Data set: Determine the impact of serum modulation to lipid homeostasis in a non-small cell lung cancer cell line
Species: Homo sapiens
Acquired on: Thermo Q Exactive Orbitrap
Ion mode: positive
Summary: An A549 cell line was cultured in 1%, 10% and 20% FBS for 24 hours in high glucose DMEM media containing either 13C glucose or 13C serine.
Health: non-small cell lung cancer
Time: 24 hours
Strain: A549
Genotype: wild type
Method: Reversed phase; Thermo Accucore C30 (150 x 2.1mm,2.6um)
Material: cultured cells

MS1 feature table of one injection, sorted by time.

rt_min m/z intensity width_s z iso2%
17.32 767.589 1.1e6 13 1 69
17.32 716.557 2.4e5 3 - -
17.32 687.200 1.8e5 25 - -
17.33 764.579 1.0e6 11 - -
17.33 753.582 5.1e5 24 1 82
17.33 778.534 5.1e5 9 - -
17.33 834.218 4.9e5 14 1 57
17.33 781.542 2.6e5 7 - -
17.33 831.559 1.0e6 10 1 20
17.33 751.576 5.5e5 17 - -
17.33 771.601 3.7e5 13 1 -
17.33 804.550 3.1e5 10 1 -
17.33 839.584 3.0e5 7 1 62
17.33 757.594 2.7e5 19 - -
17.33 540.503 1.6e5 5 - -
17.34 783.513 3.0e5 4 1 -
17.34 837.579 2.3e5 3 1 -
17.34 847.533 1.6e5 6 - -
17.34 372.100 1.5e5 359 - -
17.34 843.599 1.4e5 3 - -
17.34 356.068 1.2e5 241 - -
17.35 559.425 1.8e5 177 - -
17.35 512.415 1.1e5 57 - -
17.36 766.569 8.3e5 10 - -
17.36 752.519 8.1e5 11 1 -
17.36 752.578 4.6e5 10 - -
17.36 739.600 3.2e5 6 1 57
17.36 941.671 1.9e5 5 - -
17.36 1009.827 1.7e5 3 - -
17.36 795.551 1.4e5 7 - -
17.36 552.273 1.1e5 75 - -
17.37 828.549 1.0e6 10 1 20
17.37 726.055 4.1e5 6 1 34
17.37 825.630 1.7e5 9 - -
17.37 844.522 1.6e5 7 - -
17.37 666.482 1.5e5 8 - -
17.37 712.337 1.4e5 28 - -
17.37 695.628 1.1e5 7 - -
17.38 776.578 1.1e6 6 1 11
17.38 735.587 1.1e6 7 1 56
17.38 685.564 3.3e5 7 - -
17.38 715.066 3.1e5 7 - -
17.38 1065.847 2.2e5 5 2 -
17.38 743.614 1.9e5 6 - -
17.38 791.539 1.8e5 5 - -
17.38 787.525 1.6e5 7 1 -
17.38 276.949 1.5e5 6 - -
17.38 590.228 1.4e5 28 - -
17.38 1080.349 1.3e5 4 2 -
17.38 528.373 1.3e5 7 - -
17.39 1076.837 2.8e5 5 2 -
17.39 846.630 2.0e5 8 - -
17.39 1083.859 1.5e5 5 - -
17.39 729.066 1.5e5 7 - -
17.39 501.381 1.4e5 15 - -
17.39 777.560 1.3e5 17 - -
17.40 858.578 2.3e5 10 - -
17.41 740.557 1.0e6 10 - -
17.41 843.619 5.7e5 7 - -
17.41 544.456 4.4e5 9 1 -
17.41 855.568 4.2e5 8 - -
17.41 841.613 4.2e5 11 - -
17.41 840.609 3.7e5 10 - -
17.41 749.588 2.2e5 5 - -
17.41 774.251 2.0e5 8 1 -
17.41 719.055 1.7e5 5 - -
17.41 686.566 1.6e5 3 - -
17.41 849.635 1.3e5 3 - -
17.41 729.658 1.3e5 4 - -
17.42 825.598 4.3e5 9 - -
17.42 842.615 3.8e5 9 - -
17.42 732.621 2.5e5 5 - -
17.42 672.487 2.4e5 34 - -
17.42 1078.846 1.9e5 7 2 -
17.42 1081.855 1.8e5 5 - -
17.42 721.061 1.7e5 6 - -
17.42 429.371 1.5e5 10 - -
17.42 1082.833 1.4e5 5 2 -
17.43 735.542 8.0e5 3 - -
17.43 857.573 6.5e5 11 - -
17.43 718.051 1.7e5 4 - -
17.43 873.549 1.4e5 5 - -
17.44 737.548 1.1e6 5 1 86
17.44 736.545 7.3e5 3 - -
17.44 863.615 6.3e5 10 1 -
17.44 845.626 3.7e5 11 - -
17.44 744.491 3.4e5 7 - -
17.44 745.575 3.4e5 3 1 87
17.44 733.626 3.1e5 6 - -
17.44 751.515 1.9e5 6 - -
17.44 750.511 1.5e5 4 - -
17.44 796.507 1.1e5 4 - -
17.45 731.619 1.0e6 8 - -
17.45 854.564 6.3e5 13 - -
17.45 676.525 3.6e5 6 1 -
17.45 747.501 2.7e5 7 1 50
17.45 844.622 2.4e5 9 - -
17.45 847.633 1.8e5 10 - -
17.45 612.161 1.8e5 10 - -
17.46 569.536 3.0e5 7 - -
17.46 324.201 1.8e5 276 - -
17.46 826.600 1.5e5 8 - -
17.46 232.075 1.2e5 5 - -
17.47 861.608 9.9e5 13 1 -
17.47 623.309 1.9e5 67 - -
17.47 596.166 1.5e5 12 - -
17.47 870.539 1.3e5 4 - -
17.48 824.596 3.6e5 26 - -
17.48 822.587 2.5e5 15 - -
17.48 786.538 2.0e5 6 - -
17.48 762.528 1.6e5 3 - -
17.48 600.466 1.6e5 15 - -
17.48 463.129 1.5e5 6 - -
17.48 865.622 1.2e5 11 - -
17.49 568.533 7.2e5 7 - -
17.49 767.566 6.7e5 3 1 -
17.49 494.475 1.5e5 20 - -
17.50 525.273 2.2e5 69 - -
17.51 821.586 4.2e5 22 - -
17.51 1301.087 1.6e5 5 - -
17.51 565.528 1.1e6 5 1 -
17.51 493.471 4.4e5 30 - -
17.51 1297.073 2.8e5 3 - -
17.51 848.629 2.3e5 42 - -
17.51 760.050 1.9e5 3 - -
17.51 851.615 1.9e5 4 - -
17.51 1276.093 1.8e5 3 - -
17.51 343.295 1.2e5 63 - -
17.52 542.540 6.0e5 6 - -
17.52 524.529 3.8e5 5 - -
17.52 793.582 3.5e5 3 1 -
17.52 661.526 3.4e5 5 - -
17.52 271.311 3.3e5 5 - -
17.52 794.260 3.0e5 6 3 -
17.52 572.326 2.2e5 33 - -
17.52 454.337 1.6e5 181 - -
17.52 1114.833 1.5e5 7 - -
17.53 773.518 7.7e5 10 1 35
17.53 811.287 6.0e5 7 1 35
17.53 777.530 3.5e5 7 - -
17.53 1278.101 2.7e5 4 1 -
17.53 747.053 2.4e5 5 - -
17.53 758.283 2.4e5 5 - -
17.53 751.067 2.2e5 3 1 -
17.53 750.064 2.0e5 4 - -
17.53 886.620 2.0e5 12 - -
17.53 630.330 1.7e5 5 - -
17.53 1131.345 1.6e5 6 - -
17.53 1126.830 1.4e5 3 - -
17.53 281.050 1.4e5 6 - -
17.53 250.085 1.4e5 9 - -
17.53 815.500 1.3e5 3 - -
17.54 823.593 7.5e5 30 - -
17.54 820.583 6.7e5 23 - -
17.54 759.641 5.3e5 5 - -
17.54 884.614 4.2e5 12 - -
17.54 771.590 3.6e5 3 1 -
17.54 614.177 1.7e5 4 - -
17.54 772.511 1.6e5 6 - -
17.54 888.440 1.5e5 6 - -
17.55 760.626 3.2e5 5 - -
17.55 822.522 3.0e5 11 - -
17.55 746.049 2.6e5 5 - -
17.55 749.060 2.5e5 9 - -
17.55 1117.343 2.2e5 5 - -
17.55 748.056 2.2e5 5 - -
17.55 825.532 2.2e5 10 - -
17.55 536.503 1.9e5 5 - -
17.55 1141.343 1.7e5 4 - -
17.56 773.550 1.1e6 6 1 104
17.56 522.596 5.8e5 9 - -
17.56 779.538 3.8e5 16 - -
17.56 1139.840 2.5e5 9 - -
17.56 1130.846 2.4e5 3 - -
17.56 1113.831 1.9e5 4 - -
17.56 242.365 1.1e5 7 - -
17.56 1128.339 1.1e5 3 - -
17.57 712.337 2.0e5 19 - -
17.57 1129.341 1.9e5 7 2 -
17.57 717.514 1.7e5 3 - -
17.58 771.543 9.3e5 6 1 -
17.58 777.564 9.3e5 5 - -
17.58 752.556 6.9e5 10 - -
17.58 1125.329 2.3e5 7 2 -
17.58 240.109 2.1e5 81 - -
17.58 336.310 1.9e5 22 - -
17.58 666.637 1.7e5 3 - -
17.58 232.075 1.5e5 3 - -
17.59 799.533 4.7e5 19 - -
17.59 760.062 2.5e5 8 - -
17.59 710.510 2.2e5 7 - -
17.59 626.512 1.9e5 4 - -
17.59 1131.848 1.7e5 4 - -
17.59 338.216 1.4e5 12 - -
17.59 780.574 1.4e5 6 - -
17.60 1150.840 2.5e5 8 - -
17.60 1137.332 2.3e5 5 2 -
17.60 1127.838 2.2e5 5 - -
17.60 885.617 2.2e5 11 - -
17.60 1149.331 2.1e5 7 - -
17.60 1154.852 1.9e5 7 - -
17.60 1165.850 1.9e5 6 - -
17.60 827.543 1.5e5 5 - -
17.61 773.065 3.4e5 5 - -
17.61 675.506 2.7e5 16 - -
17.61 1142.352 2.5e5 10 2 -
17.61 555.174 1.6e5 6 - -
17.62 745.047 3.0e5 14 - -
17.62 700.571 2.7e5 6 - -
17.62 889.630 2.4e5 24 - -
17.62 1139.341 2.2e5 7 - -
17.63 779.638 5.5e5 8 1 52
17.63 770.055 4.3e5 5 1 -
17.63 783.065 3.6e5 3 - -
17.63 823.531 2.8e5 14 1 -
17.63 815.526 2.7e5 7 - -
17.63 664.489 2.1e5 5 - -
17.63 888.627 1.9e5 17 - -
17.64 815.586 5.6e5 4 1 -
17.64 820.522 4.4e5 9 1 -
17.64 1164.850 2.4e5 8 - -
17.64 1152.846 2.2e5 6 - -
17.64 822.585 2.0e5 6 - -
17.64 774.069 2.0e5 3 1 -
17.64 748.057 1.7e5 8 - -
17.64 1175.845 1.5e5 5 2 -
17.64 220.064 1.1e5 6 - -
17.65 678.541 6.7e5 10 1 -
17.65 796.261 6.7e5 6 1 -
17.65 819.337 3.2e5 6 - -
17.66 887.624 3.1e5 13 - -
17.66 796.555 2.9e5 7 - -
17.66 630.330 1.9e5 11 - -
17.66 1161.836 1.8e5 6 - -
17.66 1190.860 1.4e5 5 - -
17.67 825.639 8.3e5 10 - -
17.67 581.491 4.3e5 7 - -
17.67 785.068 2.5e5 7 - -
17.67 1166.353 2.0e5 5 - -
17.68 788.080 1.9e5 3 - -
17.68 772.593 1.7e5 5 - -
17.68 584.501 1.7e5 7 - -
17.68 851.548 1.6e5 10 - -
17.69 779.617 2.9e5 8 - -
17.69 1150.334 1.7e5 3 - -
17.69 1160.832 1.7e5 3 - -
17.69 787.076 1.4e5 4 - -
17.69 824.636 7.9e5 12 - -
17.69 744.491 6.7e5 7 1 -
17.69 846.538 4.8e5 7 1 -
17.69 752.520 4.0e5 6 1 -
17.69 826.642 2.4e5 7 1 -
17.69 552.497 1.7e5 7 - -
17.69 245.245 1.2e5 14 - -
17.70 701.542 5.8e5 7 - -
17.70 702.543 5.8e5 17 - -
17.70 775.603 4.9e5 9 1 100
17.70 747.502 3.8e5 7 - -
17.70 849.548 3.0e5 7 - -
17.70 778.535 2.6e5 6 - -
17.70 782.059 2.6e5 12 - -
17.70 846.598 2.5e5 10 1 -
17.70 587.273 1.6e5 111 - -
17.70 759.060 1.6e5 4 - -
17.70 797.074 1.5e5 7 - -
17.70 367.268 1.2e5 3 - -
17.71 773.597 5.1e5 8 - -
17.71 700.538 4.7e5 7 - -
17.71 883.598 3.1e5 7 - -
17.72 697.529 6.0e5 7 1 108
17.72 549.487 2.7e5 16 - -
17.73 770.507 7.3e5 18 1 -
17.73 860.593 2.3e5 5 - -
17.73 397.146 1.7e5 5 - -
17.74 703.548 4.0e5 6 - -
17.74 800.536 2.6e5 22 - -
17.74 803.547 1.6e5 4 - -
17.74 630.192 1.5e5 13 - -
17.74 686.181 1.2e5 5 - -
17.75 712.487 1.8e5 14 - -
17.76 728.560 3.5e5 7 - -
17.76 857.583 2.8e5 10 - -
17.76 796.070 1.9e5 5 - -
17.76 250.085 1.8e5 6 - -
17.77 715.546 2.8e5 9 - -
17.77 675.507 2.3e5 24 - -
17.77 501.382 2.1e5 26 - -
17.77 727.664 2.0e5 7 - -
17.78 723.545 6.7e5 7 - -
17.78 796.522 4.5e5 20 1 -
17.78 892.296 3.7e5 7 1 51
17.78 731.573 2.6e5 6 - -
17.78 610.539 1.8e5 5 - -
17.79 721.644 9.8e5 9 1 79
17.79 599.502 9.7e5 6 1 17
17.79 725.553 8.3e5 8 1 -
17.79 578.512 7.5e5 6 1 -
17.79 765.513 6.2e5 6 - -
17.79 762.505 6.0e5 6 - -
17.79 724.549 5.5e5 6 - -
17.79 575.502 5.3e5 8 - -
17.79 778.633 4.0e5 13 - -
17.79 729.564 3.8e5 4 - -
17.79 757.581 3.1e5 7 - -
17.79 726.661 1.8e5 6 - -
17.79 454.336 1.3e5 6 - -
17.80 602.512 7.8e5 6 1 -
17.80 713.521 6.8e5 6 1 -
17.80 714.542 5.3e5 9 - -
17.80 606.526 2.0e5 5 - -
17.80 463.129 1.7e5 14 - -
17.81 738.502 3.6e5 6 - -
17.81 696.475 2.2e5 6 1 -
17.81 608.533 1.4e5 7 - -
17.82 355.069 7.0e5 35 1 -
17.82 630.545 4.9e5 6 1 37
17.82 674.504 4.9e5 112 - -
17.82 725.657 4.1e5 6 - -
17.82 915.626 3.1e5 4 - -
17.82 913.619 2.6e5 6 1 -
17.82 887.562 2.2e5 6 - -
17.82 917.632 2.0e5 3 - -
17.82 780.642 1.8e5 6 - -
17.82 774.541 1.4e5 4 - -
17.83 774.582 7.9e5 7 - -
17.83 781.590 6.8e5 9 - -
17.83 890.574 3.0e5 6 1 -
17.83 415.126 2.6e5 15 - -
17.83 912.614 2.2e5 4 - -
17.83 415.036 1.3e5 7 - -
17.84 580.528 8.3e5 6 1 -
17.84 780.605 5.7e5 6 1 -
17.84 577.125 4.6e5 13 1 40
17.84 627.535 4.0e5 6 - -
17.84 584.542 2.5e5 5 - -
17.84 810.499 2.3e5 7 - -
17.84 909.546 1.7e5 5 - -
17.84 343.295 1.6e5 17 - -
17.85 616.463 6.6e5 1123 - -
17.85 588.555 3.3e5 7 - -
17.85 586.549 3.2e5 8 - -
17.85 582.535 2.8e5 6 - -
17.85 590.561 2.7e5 6 - -
17.85 577.518 2.6e5 5 - -
17.85 914.644 2.0e5 9 - -
17.85 813.511 2.0e5 9 - -
17.85 888.566 1.3e5 6 - -
17.86 775.566 8.9e5 6 1 98
17.86 778.597 5.9e5 7 - -
17.86 779.601 5.2e5 7 - -
17.86 777.594 4.4e5 6 - -
17.86 805.323 3.4e5 6 - -
17.86 915.648 3.0e5 8 - -
17.86 783.612 2.5e5 5 - -
17.86 788.294 2.5e5 6 - -
17.86 777.533 1.9e5 6 - -
17.86 417.729 1.9e5 11 - -
17.86 912.638 1.9e5 8 - -
17.86 704.558 7.3e5 23 - -
17.86 727.538 4.0e5 7 - -
17.86 638.607 2.9e5 10 1 -
17.86 744.552 1.9e5 5 - -
17.86 911.236 1.8e5 9 - -
17.86 592.568 1.7e5 3 - -
17.86 917.655 1.7e5 6 - -
17.86 778.536 1.5e5 5 - -
17.86 585.545 1.5e5 4 - -
17.86 998.287 1.2e5 7 - -
17.87 779.580 6.5e5 7 - -
17.87 913.641 2.2e5 11 - -
17.87 812.556 2.2e5 3 1 76
17.87 759.336 1.5e5 4 - -
17.88 780.588 9.4e5 14 - -
17.88 620.565 5.7e5 7 - -
17.88 908.237 4.6e5 17 1 -
17.88 740.560 3.3e5 9 - -
17.88 822.540 2.3e5 14 - -
17.88 849.610 2.2e5 13 - -
17.88 804.490 1.5e5 13 - -
17.88 916.651 1.3e5 7 - -
17.89 707.568 2.5e5 5 - -
17.89 825.550 2.3e5 13 1 -
17.89 509.503 2.0e5 14 - -
17.89 910.632 1.5e5 6 - -
17.89 550.217 1.5e5 8 - -
17.90 809.605 8.8e5 6 1 -
17.90 793.585 4.7e5 6 - -
17.90 846.598 3.7e5 10 1 -
17.90 630.330 1.7e5 9 - -
17.90 805.615 1.4e5 3 - -
17.90 357.066 1.4e5 9 - -
17.91 820.584 1.1e6 9 1 -
17.91 824.597 3.2e5 8 - -
17.91 621.568 2.8e5 7 - -
17.91 803.605 2.3e5 8 - -
17.91 793.534 2.1e5 6 - -
17.91 338.216 1.6e5 24 - -
17.91 372.100 1.6e5 40 - -
17.91 371.326 1.5e5 7 - -
17.92 668.618 9.5e5 7 1 -
